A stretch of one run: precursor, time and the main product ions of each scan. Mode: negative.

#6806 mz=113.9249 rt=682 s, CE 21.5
68.8976|37  68.9018|11  68.9943|48  69.9976|42  97.9298|15  98.0227|2
113.9249|100

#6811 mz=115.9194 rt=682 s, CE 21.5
99.9243|11  115.9194|100

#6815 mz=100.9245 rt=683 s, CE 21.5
99.9244|32  100.8986|1  100.9246|24  100.9322|100  101.0233|1

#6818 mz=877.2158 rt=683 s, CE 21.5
74.9895|5  91.0206|98  96.9584|15  149.0085|5  165.0400|100  223.0057|4
223.0280|100  239.0594|98  297.0481|16  313.0783|8

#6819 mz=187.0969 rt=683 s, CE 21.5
91.8750|3  99.9241|2  103.9556|3  125.0959|48  142.8973|11  143.8977|11
158.8919|18  159.8929|21  169.0865|3  187.0969|100

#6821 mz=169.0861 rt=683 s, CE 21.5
55.0047|5  71.0489|8  97.0644|7  116.1326|5  125.0959|100  169.0861|45

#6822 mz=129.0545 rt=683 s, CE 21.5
85.0279|100  99.9244|88  129.0541|70

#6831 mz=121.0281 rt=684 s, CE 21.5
51.0798|3  61.8851|4  73.9944|3  79.8882|5  121.0281|100

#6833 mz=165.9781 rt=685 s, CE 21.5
71.0583|5  71.0633|8  71.0667|5  155.0377|4  165.9781|100

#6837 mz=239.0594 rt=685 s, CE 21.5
138.8321|3  195.1386|26  223.0280|100  224.0270|5

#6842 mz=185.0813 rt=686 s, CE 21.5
51.9927|8  123.0806|11  125.0957|13  140.8988|64  141.0912|59  156.8940|100
185.0816|50

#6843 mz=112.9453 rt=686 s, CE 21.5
68.9942|100

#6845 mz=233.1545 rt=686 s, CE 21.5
50.9657|1  233.1541|100

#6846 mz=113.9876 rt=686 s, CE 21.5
66.0600|4  68.9942|100  69.9976|77  77.9357|3  97.9299|26  97.9721|4
113.9876|17

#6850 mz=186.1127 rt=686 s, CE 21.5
58.0723|4  78.9648|5  93.9420|4  94.0078|4  125.0960|68  142.8969|24
158.8921|29  186.1125|100

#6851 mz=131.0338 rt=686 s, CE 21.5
85.0643|21  87.0436|45  98.9376|9  99.9242|24  113.9249|100  131.0335|15

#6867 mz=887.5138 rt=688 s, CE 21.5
68.9942|15  112.9842|100

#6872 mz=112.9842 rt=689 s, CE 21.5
68.9942|100  112.9843|10

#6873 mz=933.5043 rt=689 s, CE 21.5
100.9322|22  115.9194|58  158.9745|100

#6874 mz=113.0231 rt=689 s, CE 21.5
68.9942|100

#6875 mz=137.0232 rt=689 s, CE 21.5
93.0331|94  115.8414|10  137.0233|100

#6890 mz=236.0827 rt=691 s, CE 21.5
91.9300|34  103.9187|28  107.9252|13  135.9928|13  174.0089|26  176.0242|74
178.0399|100  216.1740|10  219.0461|17  236.0856|19

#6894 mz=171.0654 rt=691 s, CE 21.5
66.9785|8  125.0964|9  127.0751|100  127.1117|11  171.0654|55

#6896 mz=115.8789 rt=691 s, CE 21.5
70.9183|6  99.9243|100  115.8813|5

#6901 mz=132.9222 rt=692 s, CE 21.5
100.9322|9  115.9193|100  116.9195|3  132.9221|19

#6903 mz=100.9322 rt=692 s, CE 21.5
99.9244|29  100.8993|1  100.9246|25  100.9321|100  100.9673|1

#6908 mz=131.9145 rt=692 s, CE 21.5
70.0368|6  99.9243|7  100.9323|6  115.9194|100

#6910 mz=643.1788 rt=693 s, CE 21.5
100.9320|21  115.9194|48  158.9745|100  188.8285|3

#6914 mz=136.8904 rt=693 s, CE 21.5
70.7375|16  70.7415|7  80.1535|3  93.0330|23  102.2683|3  136.8905|100

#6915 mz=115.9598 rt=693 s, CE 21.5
99.9243|100

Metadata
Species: Solanum lycopersicum
Mass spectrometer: Thermo Q Exactive Plus Orbitrap
Preparation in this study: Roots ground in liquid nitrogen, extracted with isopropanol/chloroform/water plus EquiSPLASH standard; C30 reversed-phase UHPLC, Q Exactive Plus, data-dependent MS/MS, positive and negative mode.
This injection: extract: isopropanol/chloroform/methanol lipid extraction; method: C30 reversed phase, negative mode; treatment: control (no waterlogging); material: roots; strain: Moneymaker
Project: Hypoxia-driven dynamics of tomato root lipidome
